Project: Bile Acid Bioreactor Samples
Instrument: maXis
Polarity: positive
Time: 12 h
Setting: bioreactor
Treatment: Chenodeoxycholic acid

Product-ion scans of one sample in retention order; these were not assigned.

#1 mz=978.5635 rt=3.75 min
• 326.205	100.0
• 653.364	67.1
• 976.478	38.5
• 978.560	38.1
• 650.282	33.1
• 975.468	30.3
• 654.371	25.4
• 415.218	22.8
• 454.244	17.0
• 635.355	16.2
• 622.268	15.6
• 651.280	14.6
• 600.350	13.3
• 428.203	12.4

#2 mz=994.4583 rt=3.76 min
• 376.187	100.0
• 619.273	58.3
• 261.123	41.7
• 994.456	33.8
• 618.286	30.1
• 377.190	20.5
• 620.278	16.7
• 879.387	12.0
• 506.191	10.5
• 601.264	9.7
• 880.392	9.5
• 489.266	9.5
• 573.267	8.1
• 591.269	7.9

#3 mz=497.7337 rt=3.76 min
• 116.070	100.0
• 136.075	52.1
• 233.127	32.9
• 359.117	17.9
• 261.121	13.0
• 248.087	12.3
• 460.183	11.7
• 488.174	10.4
• 279.138	10.3
• 341.113	10.2
• 185.056	9.9
• 229.156	9.9
• 226.118	9.8
• 461.181	8.6

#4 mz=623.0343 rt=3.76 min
• 623.031	100.0
• 540.006	85.1
• 477.990	30.0
• 558.018	25.7
• 475.991	18.3
• 455.987	15.3
• 393.970	14.3
• 415.969	12.7
• 245.127	12.4
• 217.133	11.9
• 413.980	10.8
• 541.009	9.6
• 331.955	8.9
• 383.227	8.2

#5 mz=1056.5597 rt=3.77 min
• 1056.560	100.0
• 843.446	35.9
• 844.436	19.6
• 284.125	14.0
• 610.315	9.2
• 839.454	9.2
• 709.386	9.1
• 496.274	8.8
• 397.209	8.2
• 625.320	7.9
• 1025.189	6.3
• 1054.422	6.2
• 229.147	6.1
• 411.262	6.1

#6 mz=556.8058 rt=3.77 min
• 230.113	100.0
• 171.146	47.3
• 332.144	44.4
• 199.108	35.4
• 227.099	28.5
• 217.078	26.5
• 215.142	26.4
• 263.136	25.0
• 245.127	20.8
• 360.184	20.1
• 337.226	19.0
• 116.070	18.3
• 229.153	18.2
• 199.143	17.9

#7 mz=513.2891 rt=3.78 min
• 245.113	100.0
• 171.149	19.0
• 455.263	15.2
• 199.144	11.5
• 342.182	11.1
• 246.117	11.0
• 472.290	7.9
• 227.102	5.4
• 456.265	5.0
• 427.272	4.7
• 217.134	3.7
• 486.270	3.7
• 358.213	3.7
• 209.094	3.6

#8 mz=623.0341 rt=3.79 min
• 623.031	100.0
• 540.005	82.5
• 477.988	33.0
• 558.016	27.7
• 455.984	17.3
• 475.994	16.7
• 393.969	14.7
• 413.977	13.3
• 415.972	11.6
• 541.007	10.7
• 331.956	7.7
• 351.960	6.8
• 245.128	5.6
• 289.943	4.8

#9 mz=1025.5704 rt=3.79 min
• 1025.566	100.0
• 827.427	72.6
• 781.460	35.2
• 828.432	33.5
• 782.463	18.3
• 583.324	12.6
• 373.169	9.7
• 829.432	7.6
• 653.400	6.4
• 584.326	5.0
• 783.472	3.4
• 245.111	3.2
• 342.182	3.1
• 455.263	3.0

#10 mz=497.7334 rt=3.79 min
• 116.071	100.0
• 136.075	65.5
• 359.117	47.0
• 233.130	42.0
• 279.132	24.2
• 229.153	23.3
• 230.115	22.8
• 230.077	22.5
• 261.123	21.8
• 207.113	19.9
• 231.059	16.1
• 213.122	14.6
• 247.102	14.2
• 117.076	13.1

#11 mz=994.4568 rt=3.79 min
• 376.187	100.0
• 619.274	58.8
• 261.122	34.9
• 994.461	27.0
• 620.270	20.4
• 489.272	17.5
• 591.274	13.4
• 879.386	11.9
• 377.185	11.9
• 506.186	10.6
• 441.256	8.9
• 602.245	8.7
• 262.129	8.2
• 592.285	7.1

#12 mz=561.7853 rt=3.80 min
• 230.115	100.0
• 235.144	65.4
• 136.076	41.4
• 217.133	34.1
• 263.140	29.9
• 245.128	23.5
• 346.160	16.7
• 229.154	16.5
• 231.116	15.0
• 171.152	13.3
• 365.220	13.0
• 215.139	11.8
• 227.106	11.7
• 236.146	10.2

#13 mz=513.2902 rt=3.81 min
• 245.113	100.0
• 455.264	22.7
• 171.148	21.8
• 342.180	15.2
• 246.116	11.3
• 199.143	10.3
• 472.289	9.7
• 427.268	6.7
• 456.267	6.2
• 486.269	5.7
• 227.102	5.3
• 358.211	4.4
• 120.080	3.9
• 217.133	3.5

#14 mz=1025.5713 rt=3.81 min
• 1025.566	100.0
• 827.429	64.4
• 781.460	34.6
• 828.432	30.7
• 782.464	16.3
• 583.323	10.1
• 829.434	7.4
• 653.400	5.8
• 373.172	4.3
• 783.467	4.3
• 584.327	3.5
• 245.112	2.4
• 342.181	2.3
• 654.404	2.1

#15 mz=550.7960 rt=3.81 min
• 230.113	100.0
• 365.217	23.7
• 337.223	21.1
• 235.144	15.7
• 231.116	10.8
• 213.086	10.6
• 263.138	9.0
• 136.075	8.7
• 217.133	7.7
• 245.128	7.0
• 183.148	6.2
• 366.222	5.3
• 338.224	5.1
• 399.201	4.5

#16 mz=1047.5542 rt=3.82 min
• 1047.547	100.0
• 229.150	7.1
• 994.518	5.6
• 230.113	4.9
• 1012.118	4.8
• 878.473	4.6
• 331.159	4.5
• 828.430	4.4
• 681.821	4.0
• 663.380	3.9
• 245.117	3.9
• 325.189	3.9
• 405.203	3.9
• 1045.506	3.8

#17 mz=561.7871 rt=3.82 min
• 230.113	100.0
• 136.076	99.2
• 235.145	84.5
• 217.135	53.4
• 245.124	36.7
• 263.138	27.7
• 430.721	18.3
• 218.137	16.6
• 365.217	16.2
• 455.258	13.8
• 120.079	13.7
• 360.184	13.4
• 116.069	12.4
• 337.224	11.9

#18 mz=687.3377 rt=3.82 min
• 229.155	100.0
• 440.250	33.1
• 212.102	14.6
• 230.158	12.0
• 217.082	11.6
• 288.119	9.1
• 441.252	7.9
• 343.198	6.0
• 534.219	5.2
• 647.309	4.0
• 213.120	3.7
• 423.224	3.5
• 619.272	3.4
• 385.168	3.0

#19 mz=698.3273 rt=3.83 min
• 229.154	100.0
• 217.081	32.0
• 440.249	24.6
• 288.119	18.3
• 230.156	9.6
• 212.101	8.5
• 698.333	5.0
• 441.264	4.7
• 462.227	4.7
• 189.088	3.9
• 289.125	3.9
• 213.120	3.8
• 218.086	3.7
• 365.178	3.4

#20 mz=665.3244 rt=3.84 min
• 229.154	100.0
• 203.102	43.9
• 440.252	37.8
• 326.205	37.6
• 663.318	36.4
• 230.111	31.7
• 244.130	19.8
• 441.257	17.6
• 622.036	13.2
• 212.103	12.4
• 183.149	11.7
• 217.092	11.5
• 230.162	11.2
• 332.153	11.2

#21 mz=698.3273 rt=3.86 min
• 229.155	100.0
• 217.084	22.1
• 440.248	12.9
• 230.115	11.6
• 288.120	10.9
• 189.090	8.6
• 441.254	6.7
• 244.127	5.5
• 230.156	4.8
• 212.098	4.3
• 215.142	3.7
• 326.201	3.7
• 695.367	3.7
• 185.098	3.6

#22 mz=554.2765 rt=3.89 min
• 230.114	100.0
• 231.116	19.8
• 337.223	19.7
• 365.217	19.3
• 136.076	17.8
• 217.133	14.8
• 213.086	13.8
• 116.071	13.5
• 235.144	13.3
• 229.154	12.1
• 155.079	11.0
• 263.135	9.1
• 183.150	8.2
• 360.192	7.1

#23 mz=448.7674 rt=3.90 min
• 171.148	100.0
• 116.070	85.9
• 227.103	65.2
• 342.179	58.5
• 427.270	33.6
• 245.127	28.4
• 217.134	27.4
• 120.081	24.8
• 199.140	21.9
• 195.110	21.3
• 218.136	16.3
• 229.154	14.7
• 233.165	14.3
• 226.123	13.7

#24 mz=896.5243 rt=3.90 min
• 698.388	100.0
• 428.213	53.5
• 896.523	30.4
• 699.389	28.8
• 781.459	19.7
• 429.214	19.0
• 244.130	15.4
• 583.313	15.3
• 782.456	14.0
• 213.123	12.9
• 644.323	12.3
• 643.335	12.2
• 230.113	12.1
• 455.267	10.6

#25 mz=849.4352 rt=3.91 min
• 341.183	100.0
• 342.187	17.2
• 244.135	13.9
• 230.115	13.3
• 215.132	10.8
• 489.250	7.1
• 216.147	6.7
• 729.300	5.8
• 213.085	5.6
• 344.180	5.4
• 488.263	5.4
• 213.130	4.8
• 527.290	4.7
• 849.441	4.4

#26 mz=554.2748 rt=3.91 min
• 230.114	100.0
• 229.156	61.2
• 235.143	33.0
• 337.224	24.8
• 116.071	23.3
• 213.090	20.1
• 211.145	18.2
• 136.078	17.5
• 231.118	15.7
• 183.150	15.1
• 231.098	14.8
• 245.127	13.9
• 233.128	12.0
• 217.136	11.4

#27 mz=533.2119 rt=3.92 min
• 229.154	100.0
• 146.028	31.2
• 229.067	19.3
• 230.158	16.0
• 277.069	15.1
• 183.147	7.5
• 116.071	7.4
• 305.063	7.1
• 103.908	4.4
• 230.075	4.4
• 231.164	3.8
• 147.040	3.8
• 172.110	3.8
• 148.021	3.7

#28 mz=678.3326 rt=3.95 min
• 229.154	100.0
• 213.122	38.4
• 440.250	26.3
• 341.185	19.4
• 230.158	15.8
• 244.127	15.7
• 217.136	13.9
• 230.110	9.8
• 647.303	9.3
• 270.106	9.1
• 530.298	8.2
• 245.128	7.8
• 229.125	7.1
• 242.117	6.9

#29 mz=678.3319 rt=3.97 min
• 229.155	100.0
• 213.120	60.4
• 230.158	27.6
• 440.249	26.6
• 341.187	18.2
• 678.330	18.2
• 212.101	17.2
• 244.132	14.4
• 211.145	13.4
• 230.115	12.6
• 647.308	11.8
• 215.142	11.5
• 534.234	11.1
• 353.128	10.9

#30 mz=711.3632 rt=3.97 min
• 428.216	100.0
• 229.154	82.5
• 440.249	42.9
• 244.127	34.0
• 429.223	27.2
• 230.156	27.1
• 230.118	18.9
• 226.122	15.5
• 568.293	15.4
• 324.175	12.5
• 411.182	10.8
• 323.179	10.7
• 213.125	10.6
• 331.154	10.4

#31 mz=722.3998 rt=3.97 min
• 722.397	100.0
• 440.251	34.2
• 428.211	25.6
• 229.155	25.3
• 230.116	23.7
• 244.125	19.0
• 212.104	17.4
• 120.081	15.3
• 326.204	14.7
• 343.201	10.2
• 245.104	9.9
• 259.096	9.1
• 227.102	8.8
• 441.263	8.4

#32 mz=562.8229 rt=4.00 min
• 245.114	100.0
• 344.183	88.0
• 171.149	81.8
• 227.102	78.0
• 199.145	70.7
• 263.138	68.5
• 230.110	49.6
• 199.107	27.3
• 229.152	24.5
• 455.266	24.2
• 342.177	23.7
• 345.182	23.7
• 472.291	22.0
• 172.152	21.8

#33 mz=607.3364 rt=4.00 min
• 230.115	100.0
• 200.138	23.0
• 229.153	21.2
• 136.076	19.9
• 365.220	17.5
• 245.115	16.2
• 231.110	15.8
• 116.069	15.3
• 261.120	13.5
• 594.318	12.8
• 185.164	12.2
• 213.160	11.8
• 133.061	10.8
• 235.107	9.8

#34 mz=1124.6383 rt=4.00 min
• 1124.634	100.0
• 926.499	33.2
• 781.460	23.1
• 927.502	13.5
• 782.468	11.0
• 472.238	6.9
• 583.325	5.7
• 928.508	4.6
• 584.333	3.4
• 344.185	2.9
• 585.325	2.9
• 653.400	2.5
• 827.422	2.5
• 783.475	2.4

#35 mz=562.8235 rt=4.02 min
• 344.181	100.0
• 227.103	58.6
• 171.149	49.4
• 199.144	33.3
• 455.264	32.9
• 199.108	32.3
• 292.166	19.7
• 342.181	18.4
• 326.171	18.0
• 345.184	16.8
• 245.115	16.1
• 118.086	15.6
• 472.292	14.9
• 229.118	12.5

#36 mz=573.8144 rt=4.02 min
• 474.744	100.0
• 344.181	74.1
• 171.149	58.9
• 199.144	50.6
• 475.244	45.9
• 227.103	40.6
• 345.185	20.2
• 475.745	17.9
• 199.108	17.3
• 230.115	15.0
• 455.265	14.6
• 426.217	13.4
• 245.120	10.9
• 342.182	10.7

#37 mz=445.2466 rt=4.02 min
• 136.076	100.0
• 229.154	98.1
• 235.145	79.2
• 383.230	47.9
• 217.134	46.4
• 245.129	41.0
• 399.205	39.3
• 286.173	27.7
• 155.080	23.5
• 236.150	14.6
• 263.135	13.7
• 384.231	12.1
• 127.086	10.8
• 252.139	10.7

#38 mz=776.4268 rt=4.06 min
• 245.114	100.0
• 725.415	24.1
• 246.114	22.9
• 726.415	20.6
• 244.130	15.2
• 707.411	13.1
• 230.112	11.4
• 583.326	10.8
• 626.352	10.0
• 331.165	10.0
• 627.363	6.6
• 229.148	6.5
• 197.136	6.3
• 584.326	5.8

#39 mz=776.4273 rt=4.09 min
• 245.114	100.0
• 725.422	26.5
• 246.116	15.6
• 583.325	12.1
• 230.113	8.9
• 726.430	6.8
• 331.162	6.5
• 626.353	6.0
• 708.408	5.9
• 707.400	5.5
• 373.179	5.0
• 727.418	4.0
• 215.138	3.9
• 356.145	3.5

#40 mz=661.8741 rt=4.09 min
• 245.113	100.0
• 246.117	13.3
• 496.309	12.3
• 583.324	8.2
• 230.113	5.9
• 229.154	5.4
• 397.246	5.3
• 455.275	5.1
• 298.174	4.8
• 584.324	4.3
• 242.147	4.2
• 356.138	4.2
• 247.121	3.6
• 398.250	3.2

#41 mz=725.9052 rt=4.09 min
• 245.113	100.0
• 624.372	18.0
• 583.324	16.4
• 246.117	8.9
• 230.111	7.8
• 625.376	7.2
• 584.334	6.5
• 606.357	6.5
• 525.308	5.7
• 244.126	5.4
• 215.139	5.0
• 723.373	5.0
• 116.075	4.3
• 607.352	4.2

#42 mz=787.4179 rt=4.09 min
• 245.113	100.0
• 246.121	28.1
• 213.123	25.5
• 230.112	23.9
• 725.405	22.4
• 331.166	22.1
• 229.154	19.4
• 726.410	17.7
• 326.194	15.8
• 215.137	11.9
• 187.105	10.8
• 776.426	7.7
• 332.163	7.2
• 355.169	6.9

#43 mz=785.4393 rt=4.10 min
• 245.113	100.0
• 725.418	30.6
• 230.115	25.9
• 213.126	15.5
• 726.433	13.2
• 263.138	8.5
• 331.159	8.5
• 215.140	7.6
• 626.372	6.0
• 301.106	5.6
• 332.159	5.4
• 583.330	5.4
• 246.121	5.2
• 173.078	5.1

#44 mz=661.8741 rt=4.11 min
• 245.114	100.0
• 496.314	12.3
• 246.116	12.1
• 583.324	11.6
• 397.247	6.6
• 355.164	3.7
• 584.332	3.7
• 455.263	3.7
• 247.120	3.5
• 497.314	3.4
• 298.177	3.4
• 227.102	3.2
• 373.178	3.1
• 230.115	3.1

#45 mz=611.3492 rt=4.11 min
• 245.113	100.0
• 296.192	14.1
• 583.328	11.9
• 197.127	9.3
• 201.119	7.1
• 246.115	6.7
• 101.072	6.6
• 395.267	6.0
• 229.153	5.9
• 148.061	5.7
• 342.179	5.6
• 455.259	5.0
• 344.185	4.9
• 169.131	4.2

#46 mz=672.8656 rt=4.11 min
• 245.113	100.0
• 473.275	45.5
• 496.315	17.7
• 344.180	14.4
• 246.115	12.0
• 296.200	11.2
• 199.107	11.1
• 474.283	10.4
• 397.238	8.3
• 298.173	7.7
• 215.138	7.0
• 229.157	6.4
• 356.147	6.4
• 497.318	6.2

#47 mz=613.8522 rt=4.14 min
• 245.112	100.0
• 116.074	20.0
• 326.204	16.7
• 246.119	15.7
• 455.259	15.0
• 583.320	15.0
• 296.203	14.0
• 201.126	13.9
• 486.274	13.4
• 259.150	12.5
• 219.134	12.3
• 169.131	10.9
• 230.153	10.5
• 230.117	10.4

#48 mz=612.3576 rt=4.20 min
• 344.182	100.0
• 199.144	81.0
• 227.103	60.1
• 583.325	41.9
• 245.115	29.9
• 171.148	23.1
• 298.213	22.5
• 199.106	19.3
• 584.330	18.4
• 345.183	17.1
• 200.149	13.6
• 455.262	13.5
• 229.117	12.9
• 296.196	12.3

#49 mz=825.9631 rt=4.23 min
• 344.184	100.0
• 725.421	77.1
• 726.415	31.6
• 707.406	25.7
• 345.186	21.8
• 245.113	20.2
• 227.099	17.6
• 626.346	17.3
• 331.161	16.5
• 708.411	15.9
• 230.113	15.5
• 244.128	10.8
• 583.321	9.6
• 627.346	8.6

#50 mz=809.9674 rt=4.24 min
• 360.192	100.0
• 344.173	11.5
• 361.188	11.4
• 229.150	7.4
• 681.386	7.2
• 230.108	5.7
• 201.099	5.6
• 245.119	5.5
• 460.269	5.2
• 326.208	5.0
• 231.115	4.8
• 591.161	4.4
• 697.192	3.9

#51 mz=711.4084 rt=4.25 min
• 344.181	100.0
• 345.186	29.8
• 227.101	28.9
• 496.309	20.7
• 583.322	17.7
• 397.242	6.6
• 472.244	6.2
• 584.324	5.6
• 497.318	5.4
• 242.151	4.8
• 101.071	4.8
• 199.104	4.8
• 228.101	4.6
• 247.125	4.6

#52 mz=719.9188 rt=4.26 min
• 344.181	100.0
• 397.248	23.6
• 496.311	20.5
• 245.118	19.4
• 345.184	18.1
• 227.103	15.0
• 583.319	14.4
• 497.318	14.0
• 298.174	10.8
• 199.110	8.1
• 360.189	7.8
• 409.211	6.2
• 508.269	6.1
• 215.133	5.2

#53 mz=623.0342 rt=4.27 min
• 623.032	100.0
• 540.007	95.1
• 477.989	37.0
• 558.015	34.4
• 393.970	21.2
• 455.986	20.7
• 475.994	20.6
• 541.013	13.7
• 413.975	11.8
• 331.953	10.6
• 415.973	10.0
• 351.961	8.4
• 457.983	6.5
• 478.986	6.2

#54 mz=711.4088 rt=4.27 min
• 344.180	100.0
• 227.102	31.5
• 496.310	24.8
• 345.185	20.7
• 583.326	19.9
• 397.238	14.9
• 497.320	13.1
• 199.111	8.4
• 247.125	6.2
• 229.117	6.0
• 584.330	5.7
• 298.184	5.3
• 327.176	4.9
• 326.177	4.8

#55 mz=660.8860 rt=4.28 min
• 344.181	100.0
• 395.264	31.7
• 227.103	30.9
• 345.182	30.2
• 230.156	13.4
• 229.153	12.1
• 472.237	11.3
• 228.110	10.3
• 584.321	9.2
• 177.110	8.7
• 296.199	8.6
• 585.318	8.4
• 492.312	8.2
• 583.308	8.1

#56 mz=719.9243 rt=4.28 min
• 245.114	100.0
• 344.180	88.6
• 496.310	49.4
• 508.274	43.1
• 409.204	35.0
• 583.326	34.8
• 227.101	33.4
• 607.341	30.9
• 584.329	23.8
• 480.285	22.8
• 244.133	22.2
• 497.320	20.0
• 455.261	17.4
• 246.115	16.1

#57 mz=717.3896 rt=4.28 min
• 245.113	100.0
• 583.320	44.1
• 344.181	38.8
• 508.280	35.0
• 409.211	27.7
• 607.348	25.6
• 246.119	17.0
• 584.332	15.4
• 496.313	10.4
• 608.345	10.2
• 480.281	10.2
• 169.130	9.4
• 310.134	6.9
• 609.352	6.9

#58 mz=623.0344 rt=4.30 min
• 540.006	100.0
• 623.032	88.8
• 477.989	40.2
• 558.017	28.1
• 475.996	22.6
• 455.988	19.9
• 393.972	19.1
• 415.974	15.4
• 541.009	12.4
• 413.975	11.1
• 351.960	8.7
• 331.955	8.6
• 457.988	6.7
• 395.964	6.3

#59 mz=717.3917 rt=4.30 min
• 245.113	100.0
• 508.279	42.7
• 583.319	29.4
• 409.206	26.0
• 607.342	18.9
• 246.115	13.3
• 608.349	9.8
• 509.277	9.8
• 584.326	8.3
• 381.209	8.1
• 480.283	7.7
• 169.132	7.0
• 682.385	4.7
• 410.213	3.9

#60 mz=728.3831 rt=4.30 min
• 245.113	100.0
• 508.276	47.2
• 583.325	25.9
• 607.337	23.5
• 409.208	23.4
• 381.209	16.1
• 230.112	12.8
• 509.293	12.0
• 213.126	11.4
• 608.341	11.3
• 244.133	10.4
• 609.334	10.3
• 169.137	10.1
• 584.321	10.0

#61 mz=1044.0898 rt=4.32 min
• 245.112	100.0
• 827.429	22.3
• 246.113	17.6
• 828.429	12.5
• 373.170	5.9
• 926.519	5.5
• 584.330	4.6
• 829.414	4.5
• 486.266	4.3
• 583.313	4.2
• 830.425	4.1
• 865.494	3.5
• 827.294	3.1
• 1044.079	3.1

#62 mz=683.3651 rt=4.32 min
• 230.113	100.0
• 213.085	19.3
• 360.187	14.9
• 355.184	12.5
• 229.111	10.1
• 474.180	9.9
• 86.099	9.2
• 231.117	9.2
• 344.186	9.0
• 342.209	8.9
• 167.124	7.9
• 242.093	7.9
• 263.141	7.4
• 453.239	6.6

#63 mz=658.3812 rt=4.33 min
• 245.114	100.0
• 583.322	22.1
• 229.154	16.7
• 246.113	11.1
• 455.262	10.6
• 183.150	7.1
• 181.136	6.4
• 584.330	6.3
• 344.178	6.1
• 341.187	6.1
• 472.288	6.1
• 342.179	5.7
• 230.106	5.3
• 399.122	4.1

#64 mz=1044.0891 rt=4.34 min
• 245.113	100.0
• 827.428	31.5
• 828.435	12.8
• 373.172	11.9
• 583.326	8.2
• 246.116	6.4
• 829.440	5.2
• 486.255	3.7
• 374.175	3.3
• 584.333	3.2
• 926.505	2.6
• 487.260	2.3
• 355.164	2.2
• 927.538	2.2

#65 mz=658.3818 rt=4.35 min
• 245.114	100.0
• 344.179	43.6
• 227.105	21.7
• 342.181	21.1
• 229.158	15.6
• 584.311	14.7
• 296.195	14.5
• 583.323	13.7
• 395.275	11.7
• 230.117	11.3
• 455.266	10.9
• 456.267	9.0
• 171.152	8.8
• 213.161	8.0

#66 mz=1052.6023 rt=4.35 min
• 245.113	100.0
• 827.430	19.5
• 828.430	13.3
• 373.173	11.8
• 246.118	10.8
• 829.429	9.1
• 809.440	7.5
• 828.379	7.3
• 866.471	7.1
• 583.339	7.0
• 215.127	6.3
• 264.134	6.0
• 486.261	5.4
• 1019.299	5.3

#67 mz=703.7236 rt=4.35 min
• 245.115	100.0
• 644.014	44.7
• 200.142	14.3
• 638.352	11.1
• 201.138	8.8
• 584.322	8.6
• 246.115	8.4
• 211.147	7.8
• 228.136	7.8
• 229.154	7.8
• 455.268	7.5
• 583.326	7.0
• 242.147	6.9
• 567.269	6.5

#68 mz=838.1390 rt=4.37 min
• 245.112	100.0
• 653.361	19.8
• 583.326	15.7
• 246.116	14.9
• 584.327	6.2
• 455.267	5.6
• 828.436	5.0
• 638.349	4.8
• 453.242	4.7
• 229.154	4.6
• 654.363	4.6
• 827.444	4.5
• 227.106	3.8
• 395.262	3.5

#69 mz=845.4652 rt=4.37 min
• 245.114	100.0
• 653.359	18.0
• 229.153	13.5
• 246.115	10.4
• 230.113	9.9
• 635.358	9.8
• 583.330	9.7
• 654.357	9.3
• 201.123	8.3
• 453.243	7.1
• 440.232	5.0
• 211.146	4.8
• 229.094	4.8
• 358.183	4.8

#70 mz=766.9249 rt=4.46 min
• 344.182	100.0
• 508.278	76.6
• 607.345	53.4
• 583.323	42.3
• 409.208	37.5
• 509.278	25.1
• 608.350	24.7
• 480.280	23.4
• 227.101	18.3
• 345.184	16.9
• 584.330	15.2
• 381.212	8.6
• 410.209	7.9
• 310.140	6.9

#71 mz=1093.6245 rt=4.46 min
• 344.182	100.0
• 927.507	25.8
• 926.494	25.7
• 472.234	18.6
• 345.179	11.8
• 586.329	10.0
• 1026.577	9.9
• 346.193	8.8
• 1093.619	8.3
• 585.319	5.8
• 1007.296	5.3
• 1079.649	4.4
• 1026.407	4.2
• 583.327	4.0

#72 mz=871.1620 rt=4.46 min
• 344.183	100.0
• 653.365	22.8
• 345.192	16.1
• 583.321	13.0
• 472.245	7.6
• 227.108	7.3
• 654.360	7.3
• 230.117	7.2
• 636.355	7.2
• 245.112	6.3
• 453.240	5.9
• 342.176	5.6
• 213.118	4.9
• 341.167	4.6

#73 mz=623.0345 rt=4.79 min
• 623.031	100.0
• 540.005	91.1
• 477.989	34.8
• 558.015	30.7
• 475.994	22.4
• 393.968	19.5
• 455.986	17.7
• 415.971	17.6
• 541.009	14.1
• 413.977	13.1
• 331.953	10.2
• 351.959	6.8
• 353.954	5.8
• 289.944	5.5

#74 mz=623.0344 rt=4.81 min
• 540.007	100.0
• 623.031	78.6
• 477.989	37.5
• 558.016	29.4
• 393.969	22.4
• 455.988	17.8
• 475.993	17.6
• 415.974	15.9
• 413.976	13.3
• 541.010	12.9
• 331.954	10.9
• 351.959	8.9
• 457.984	7.7
• 478.998	5.5

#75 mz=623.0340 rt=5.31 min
• 623.033	100.0
• 540.006	92.2
• 477.988	34.9
• 558.016	25.1
• 475.993	19.8
• 455.988	16.8
• 393.969	16.2
• 413.978	13.9
• 415.973	13.3
• 331.954	11.1
• 541.009	10.7
• 457.982	7.0
• 478.990	5.5
• 353.953	5.3

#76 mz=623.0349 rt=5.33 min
• 540.007	100.0
• 623.032	98.7
• 477.988	39.1
• 558.017	28.0
• 475.992	23.4
• 393.970	20.6
• 455.987	16.8
• 413.974	13.0
• 541.009	12.2
• 415.973	10.3
• 331.955	9.2
• 289.941	7.7
• 457.986	6.7
• 351.958	6.5

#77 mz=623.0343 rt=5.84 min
• 623.032	100.0
• 540.007	99.0
• 477.989	35.2
• 558.016	30.8
• 475.996	23.3
• 455.986	20.0
• 393.973	19.0
• 415.972	16.4
• 541.004	12.4
• 331.954	11.3
• 413.977	11.2
• 351.965	8.0
• 457.983	7.9
• 289.945	7.2

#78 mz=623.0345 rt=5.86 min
• 540.006	100.0
• 623.033	98.3
• 477.989	41.6
• 558.017	34.9
• 393.969	22.0
• 455.988	18.6
• 475.994	16.9
• 415.972	16.7
• 541.008	12.7
• 413.975	11.8
• 331.954	11.4
• 289.943	9.3
• 457.984	6.5
• 351.963	6.4

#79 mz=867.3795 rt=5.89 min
• 453.166	100.0
• 454.173	34.2
• 455.173	14.7
• 454.127	7.8
• 513.887	6.3
• 231.082	5.4

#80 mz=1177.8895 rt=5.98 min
• 357.278	100.0
• 375.288	37.4
• 358.281	26.4
• 785.591	13.8
• 376.292	9.8
• 786.595	6.3
• 393.300	6.2
• 359.285	2.7
• 749.572	2.5

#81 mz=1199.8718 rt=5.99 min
• 415.282	100.0
• 433.291	30.2
• 416.284	25.5
• 807.572	24.3
• 808.577	11.5
• 434.295	8.0
• 809.583	4.2
• 417.286	3.6
• 357.277	3.5

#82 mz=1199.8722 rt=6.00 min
• 415.281	100.0
• 433.290	27.5
• 416.285	27.1
• 807.574	20.2
• 808.581	7.9
• 434.296	6.2
• 357.278	4.5
• 417.289	3.7

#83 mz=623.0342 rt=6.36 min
• 623.034	100.0
• 540.007	88.3
• 477.989	43.1
• 558.016	31.1
• 475.995	22.0
• 393.970	19.9
• 455.984	17.3
• 415.974	11.5
• 413.979	11.4
• 331.954	10.8
• 541.012	10.3
• 351.962	7.9
• 457.980	6.8
• 289.945	5.8

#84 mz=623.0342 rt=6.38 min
• 623.032	100.0
• 540.006	92.4
• 477.989	41.4
• 558.017	31.0
• 475.995	17.3
• 455.987	17.2
• 393.971	16.0
• 413.976	13.5
• 415.973	13.1
• 331.951	9.4
• 541.009	8.9
• 351.960	8.6
• 353.953	7.0
• 457.983	6.5

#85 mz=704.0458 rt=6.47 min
• 644.005	100.0
• 177.110	12.4
• 645.033	11.1
• 133.088	8.9
• 229.222	7.2
• 300.846	5.8
• 492.014	5.6
• 643.949	5.4

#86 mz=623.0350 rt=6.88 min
• 623.032	100.0
• 540.006	99.5
• 477.989	41.6
• 558.018	29.2
• 475.994	23.5
• 393.970	21.9
• 455.987	19.3
• 415.976	17.7
• 541.016	14.1
• 413.976	11.4
• 331.953	8.1
• 351.960	7.5
• 353.954	7.0
• 352.945	5.6

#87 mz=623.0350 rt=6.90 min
• 623.032	100.0
• 540.006	94.7
• 477.988	39.6
• 558.017	25.7
• 393.969	21.0
• 455.989	20.2
• 413.974	15.6
• 475.991	15.3
• 541.009	12.1
• 415.973	10.0
• 351.959	7.9
• 331.956	7.5
• 457.987	7.3
• 289.944	6.9

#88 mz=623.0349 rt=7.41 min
• 623.032	100.0
• 540.005	91.9
• 477.989	39.2
• 558.015	28.1
• 475.994	22.4
• 393.970	22.1
• 455.988	14.8
• 541.007	14.0
• 413.979	13.9
• 415.971	13.1
• 331.955	12.0
• 351.960	8.5
• 478.993	6.2
• 291.939	5.9

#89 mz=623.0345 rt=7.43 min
• 540.006	100.0
• 623.031	77.4
• 477.991	33.4
• 558.019	32.2
• 455.989	22.1
• 393.969	21.6
• 475.994	20.8
• 413.975	13.1
• 415.970	12.8
• 541.009	11.7
• 351.956	10.6
• 331.952	10.4
• 457.980	8.0
• 353.958	6.7

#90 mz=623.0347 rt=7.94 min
• 540.007	100.0
• 623.036	94.1
• 477.990	37.9
• 558.016	31.5
• 475.994	25.1
• 455.987	24.3
• 393.970	21.7
• 415.971	15.7
• 541.007	13.8
• 413.980	13.3
• 331.954	10.8
• 351.958	8.8
• 353.957	7.0
• 247.930	7.0

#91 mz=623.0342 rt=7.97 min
• 623.033	100.0
• 540.006	85.4
• 477.988	29.7
• 558.016	23.0
• 393.971	15.7
• 455.989	15.2
• 413.973	13.7
• 475.995	13.7
• 541.010	13.1
• 415.974	8.7
• 351.964	7.6
• 457.979	6.6
• 331.950	6.2
• 478.989	5.4
